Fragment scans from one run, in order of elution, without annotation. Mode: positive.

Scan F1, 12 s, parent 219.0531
# Strong [above 15% of base peak]
98.970; 158.987
# Weak [below 15%]
159.024; 54.985; 71.949; 116.978; 176.997; 203.132

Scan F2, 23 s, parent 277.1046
# Strong [above 15% of base peak]
277.105; 112.896
# Weak [below 15%]
136.941; 195.039; 96.924

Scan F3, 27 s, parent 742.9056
# Strong [above 15% of base peak]
644.923; 681.146; 742.911; 562.923; 300.948; 644.896; 218.944; 316.925; 562.857; 560.810; 682.828; 316.957; 683.122
# Weak [below 15%]
398.939; 160.899; 136.935; 284.972

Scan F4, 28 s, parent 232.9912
# Strong [above 15% of base peak]
232.992
# Weak [below 15%]
151.121; 150.980; 205.136; 69.049; 172.987; 133.098; 107.050; 55.057; 146.881

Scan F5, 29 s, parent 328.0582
# Strong [above 15% of base peak]
293.207; 311.179; 209.115; 237.115; 293.191; 230.193; 311.190; 275.205; 269.181; 169.067; 255.119; 133.093; 311.215; 310.232; 153.052; 265.216; 95.088; 160.903; 311.243; 293.163
# Weak [below 15%]
67.060; 85.029

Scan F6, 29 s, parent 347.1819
# Strong [above 15% of base peak]
347.183; 303.036
# Weak [below 15%]
285.019; 198.015; 284.017; 138.941; 255.115; 303.020; 301.013; 289.120; 287.220; 260.914; 257.026; 220.976; 115.120; 329.010; 59.063; 315.141; 286.975; 258.970; 142.111; 173.997

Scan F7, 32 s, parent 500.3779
# Strong [above 15% of base peak]
500.375; 483.349; 387.179
# Weak [below 15%]
233.174; 175.135; 117.092; 59.052; 291.212; 121.065; 105.070; 429.331; 447.361; 465.349; 129.056; 267.121; 349.258; 407.289; 114.091; 277.215; 481.786

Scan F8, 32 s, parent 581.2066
# Strong [above 15% of base peak]
195.035
# Weak [below 15%]
116.967; 537.245; 295.104; 253.097

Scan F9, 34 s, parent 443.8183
# Strong [above 15% of base peak]
399.168; 400.173; 383.977; 355.106; 426.315; 295.986
# Weak [below 15%]
413.202; 383.925; 307.181; 282.091; 441.816; 385.160; 270.196; 427.252; 399.193; 176.140; 369.126; 328.094

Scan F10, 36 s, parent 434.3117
# Strong [above 15% of base peak]
417.217; 434.311; 119.087; 120.090; 135.081; 59.064
# Weak [below 15%]
136.085; 121.093; 283.144; 282.143; 137.087; 107.087; 416.213; 376.257; 281.138

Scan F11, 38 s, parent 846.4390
# Strong [above 15% of base peak]
415.210; 432.237; 846.436
# Weak [below 15%]
119.087; 281.139; 135.081; 295.117

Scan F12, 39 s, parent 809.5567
# Strong [above 15% of base peak]
434.312; 377.260; 394.285; 376.258; 393.288
# Weak [below 15%]
395.293; 378.263; 809.562; 453.173; 437.206; 395.257; 437.189

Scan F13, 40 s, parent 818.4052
# Strong [above 15% of base peak]
415.211; 432.238; 387.182; 818.406
# Weak [below 15%]
404.204; 119.086; 281.137; 135.081; 267.122

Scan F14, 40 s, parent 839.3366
# Strong [above 15% of base peak]
453.167; 425.134
# Weak [below 15%]
839.332

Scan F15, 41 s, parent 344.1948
# Strong [above 15% of base peak]
59.063; 344.196; 286.144; 327.077; 201.054
# Weak [below 15%]
85.030; 135.047; 251.049; 143.050; 215.030; 309.214; 285.208; 233.032; 320.979; 326.994; 60.084; 242.993

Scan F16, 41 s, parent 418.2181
# Strong [above 15% of base peak]
418.219; 119.085; 120.091; 401.216
# Weak [below 15%]
121.092; 91.056; 236.155; 256.964; 122.097; 135.085; 401.145; 119.048; 117.073; 111.055; 92.056; 201.112; 137.091

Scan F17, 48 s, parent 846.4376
# Strong [above 15% of base peak]
415.211; 432.238
# Weak [below 15%]
846.436; 119.087; 281.138; 135.081

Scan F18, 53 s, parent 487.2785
# Strong [above 15% of base peak]
487.279; 59.063
# Weak [below 15%]
427.018; 100.113; 434.334; 318.205; 469.322; 427.214; 415.219; 73.079; 427.166; 320.193; 119.085; 252.011; 426.991

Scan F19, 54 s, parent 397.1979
# Strong [above 15% of base peak]
397.199; 119.086; 149.025; 337.203
# Weak [below 15%]
150.027; 380.218; 256.967; 319.194; 216.949; 277.028; 379.309; 171.116; 263.129; 135.082; 315.134; 344.264; 133.066; 277.015; 362.272; 378.909; 295.196; 262.151

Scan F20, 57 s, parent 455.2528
# Strong [above 15% of base peak]
455.254; 59.064
# Weak [below 15%]
438.336; 402.309; 420.316; 438.241; 437.329; 335.187; 119.086; 394.931; 239.153; 149.024; 161.132; 395.212; 239.140; 420.249; 419.312; 335.051; 195.037; 186.150; 240.156; 420.346

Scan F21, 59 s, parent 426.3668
# Strong [above 15% of base peak]
409.318; 283.175
# Weak [below 15%]
390.346; 59.063; 133.087; 89.062; 353.193; 409.219; 195.125; 391.309; 100.113; 215.200; 408.361; 71.088; 297.130; 177.110; 297.149; 303.260; 391.264; 391.348; 355.286; 57.073

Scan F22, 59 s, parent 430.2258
# Strong [above 15% of base peak]
413.197; 430.229; 279.122; 133.066; 88.078
# Weak [below 15%]
413.308; 135.077; 129.054; 59.064; 120.086; 323.882; 133.103; 175.148; 119.086; 225.160; 219.104; 203.195; 263.253; 395.180; 123.118; 207.180; 151.096

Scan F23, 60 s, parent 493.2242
# Strong [above 15% of base peak]
493.230; 217.019; 476.297; 364.174; 195.036; 59.063
# Weak [below 15%]
476.340; 420.226; 451.165; 475.376; 363.177; 420.247; 251.052; 457.378; 432.959; 475.355; 308.121; 185.075; 307.130; 164.105; 271.119; 97.075

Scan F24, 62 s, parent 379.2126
# Strong [above 15% of base peak]
214.957; 149.024; 379.217; 258.948; 256.964; 280.099; 172.941; 258.979; 59.064; 196.944; 154.935
# Weak [below 15%]
256.994; 217.021; 361.271; 279.085; 318.998; 260.958; 258.965; 185.166; 103.090; 232.971; 101.062

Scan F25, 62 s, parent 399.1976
# Strong [above 15% of base peak]
399.203; 343.129; 338.969; 119.086; 256.965; 299.161; 287.066
# Weak [below 15%]
227.044; 321.206; 265.137; 129.077; 83.051; 199.073; 120.086; 101.094; 135.082; 59.064; 133.091; 175.020; 175.058; 279.120; 274.966

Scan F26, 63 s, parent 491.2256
# Strong [above 15% of base peak]
491.229; 59.063; 432.219
# Weak [below 15%]
473.370; 371.202; 104.107; 431.177; 317.101; 195.037; 431.245; 369.000; 286.250; 435.233; 371.133; 310.963; 146.977

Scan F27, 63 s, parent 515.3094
# Strong [above 15% of base peak]
515.309
# Weak [below 15%]
59.063; 321.234; 100.113; 101.110; 195.033; 457.248; 120.090; 237.081; 416.189; 161.132

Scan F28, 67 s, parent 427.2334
# Strong [above 15% of base peak]
427.235; 59.063
# Weak [below 15%]
390.975; 385.169; 344.985; 262.990; 367.277; 287.232; 279.966

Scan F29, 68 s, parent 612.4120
# Strong [above 15% of base peak]
595.160; 612.415; 539.102; 603.896; 279.115
# Weak [below 15%]
565.166; 223.051; 483.045; 335.176; 540.832; 291.240; 133.088; 407.002; 274.270; 483.036; 565.138; 552.340; 121.065; 271.212; 175.096; 165.096; 89.062

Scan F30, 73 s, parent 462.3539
# Strong [above 15% of base peak]
462.354; 341.017; 445.338; 445.116; 427.316; 421.184; 223.167; 409.298; 93.075; 321.215; 445.267; 445.315; 409.308; 205.153
# Weak [below 15%]
221.153; 429.083; 187.145; 209.118; 207.033; 285.251; 225.157; 401.934

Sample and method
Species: Homo sapiens
Clinical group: bipolar disorder (type I)
Method: positive mode QTOF
Material: fasted plasma
Dataset: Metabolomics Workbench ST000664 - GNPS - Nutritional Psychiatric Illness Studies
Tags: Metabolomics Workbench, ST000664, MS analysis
